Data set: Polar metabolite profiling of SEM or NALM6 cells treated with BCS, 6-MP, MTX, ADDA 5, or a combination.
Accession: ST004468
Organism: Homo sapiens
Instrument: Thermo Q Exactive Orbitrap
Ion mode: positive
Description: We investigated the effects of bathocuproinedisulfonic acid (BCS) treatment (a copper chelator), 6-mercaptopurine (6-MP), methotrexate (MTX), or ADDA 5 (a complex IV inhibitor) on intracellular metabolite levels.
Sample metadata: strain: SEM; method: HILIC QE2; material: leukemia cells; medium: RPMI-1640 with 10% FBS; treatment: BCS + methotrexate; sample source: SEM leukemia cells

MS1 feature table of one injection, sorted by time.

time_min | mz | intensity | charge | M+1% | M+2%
3.86 | 181.991 | 1.3e5 | - | - | -
3.88 | 369.092 | 5.6e5 | - | - | -
3.88 | 337.049 | 2.9e5 | - | - | -
3.88 | 178.050 | 2.6e5 | - | - | -
3.88 | 241.151 | 2.2e5 | - | - | -
3.88 | 352.321 | 1.9e5 | - | - | -
3.88 | 213.059 | 1.7e5 | - | - | -
3.88 | 306.264 | 1.5e5 | - | - | -
3.88 | 502.244 | 1.4e5 | - | - | -
3.91 | 354.075 | 3.2e5 | - | - | -
3.91 | 431.093 | 3.1e5 | - | - | -
3.91 | 150.027 | 1.9e5 | - | - | -
3.91 | 365.091 | 1.8e5 | - | - | -
3.91 | 384.103 | 1.7e5 | - | - | -
3.93 | 187.108 | 2.9e5 | - | - | -
3.93 | 338.342 | 2.3e5 | - | - | -
3.93 | 111.493 | 2.3e5 | - | - | -
3.93 | 108.068 | 2.2e5 | - | - | -
3.93 | 233.079 | 1.6e5 | - | - | -
3.93 | 772.584 | 1.4e5 | - | - | -
3.93 | 122.079 | 1.3e5 | - | - | -
3.96 | 324.017 | 1.1e6 | - | - | -
3.96 | 154.050 | 1.0e6 | - | - | -
3.96 | 140.034 | 9.9e5 | - | - | -
3.96 | 229.082 | 9.1e5 | - | - | -
3.96 | 359.054 | 4.6e5 | - | - | -
3.96 | 306.006 | 4.1e5 | - | - | -
3.96 | 242.066 | 3.2e5 | - | - | -
3.96 | 357.092 | 2.4e5 | - | - | -
3.96 | 223.071 | 1.3e5 | - | - | -
3.98 | 342.027 | 9.8e5 | - | - | -
3.98 | 188.092 | 8.3e5 | - | - | -
3.98 | 252.107 | 6.1e5 | - | - | -
3.98 | 412.936 | 5.9e5 | - | - | -
3.98 | 449.980 | 3.1e5 | - | - | -
3.98 | 160.060 | 1.9e5 | - | - | -
3.98 | 496.136 | 1.5e5 | - | - | -
3.98 | 450.972 | 1.5e5 | - | - | -
3.98 | 815.634 | 1.4e5 | - | - | -
4.00 | 260.084 | 3.4e5 | - | - | -
4.00 | 388.087 | 3.4e5 | - | - | -
4.00 | 259.129 | 3.1e5 | - | - | -
4.00 | 421.335 | 2.2e5 | - | - | -
4.00 | 265.062 | 1.7e5 | - | - | -
4.00 | 748.616 | 1.6e5 | - | - | -
4.00 | 290.058 | 1.5e5 | - | - | -
4.03 | 270.096 | 5.7e5 | - | - | -
4.03 | 308.097 | 2.9e5 | - | - | -
4.03 | 477.107 | 1.7e5 | - | - | -
4.03 | 215.139 | 1.6e5 | - | - | -
4.03 | 258.095 | 1.3e5 | - | - | -
4.05 | 172.141 | 2.0e5 | - | - | -
4.05 | 254.113 | 1.8e5 | - | - | -
4.05 | 190.107 | 1.5e5 | - | - | -
4.05 | 181.061 | 1.5e5 | - | - | -
4.08 | 184.072 | 1.4e6 | - | - | -
4.08 | 345.118 | 9.6e5 | 1 | 14 | -
4.08 | 233.113 | 2.9e5 | - | - | -
4.08 | 81.045 | 2.6e5 | - | - | -
4.08 | 176.092 | 2.6e5 | - | - | -
4.08 | 532.015 | 2.5e5 | - | - | -
4.08 | 150.112 | 2.4e5 | - | - | -
4.08 | 241.150 | 1.7e5 | - | - | -
4.08 | 386.119 | 1.6e5 | - | - | -
4.08 | 207.076 | 1.6e5 | - | - | -
4.10 | 175.080 | 2.2e5 | - | - | -
4.10 | 216.070 | 1.5e5 | - | - | -
4.12 | 139.050 | 1.3e6 | - | - | -
4.12 | 86.060 | 6.6e5 | - | - | -
4.12 | 214.119 | 3.8e5 | - | - | -
4.12 | 413.082 | 1.9e5 | - | - | -
4.15 | 257.091 | 1.1e6 | - | - | -
4.15 | 257.058 | 6.6e5 | - | - | -
4.15 | 445.936 | 3.7e5 | - | - | -
4.15 | 99.055 | 1.9e5 | - | - | -
4.15 | 396.140 | 1.7e5 | - | - | -
4.15 | 293.076 | 1.5e5 | - | - | -
4.15 | 134.079 | 1.4e5 | - | - | -
4.17 | 428.950 | 5.2e5 | - | - | -
4.17 | 361.124 | 3.0e5 | - | - | -
4.17 | 356.108 | 2.6e5 | - | - | -
4.17 | 369.110 | 2.3e5 | - | - | -
4.17 | 257.050 | 2.0e5 | - | - | -
4.17 | 290.123 | 1.6e5 | - | - | -
4.20 | 257.065 | 1.2e6 | - | - | -
4.20 | 445.952 | 8.5e5 | - | - | -
4.20 | 122.079 | 1.2e5 | - | - | -
4.20 | 216.100 | 1.1e5 | - | - | -
4.22 | 258.074 | 1.2e6 | - | - | -
4.22 | 446.010 | 8.2e5 | - | - | -
4.22 | 146.045 | 7.3e5 | - | - | -
4.22 | 277.199 | 1.5e5 | - | - | -
4.22 | 316.122 | 1.4e5 | - | - | -
4.22 | 444.125 | 1.3e5 | - | - | -
4.24 | 237.087 | 1.4e6 | 1 | 14 | -
4.24 | 215.066 | 1.2e6 | - | - | -
4.24 | 285.054 | 7.5e5 | - | - | -
4.24 | 298.103 | 4.4e5 | - | - | -
4.24 | 137.059 | 3.6e5 | - | - | -
4.24 | 306.264 | 2.4e5 | - | - | -
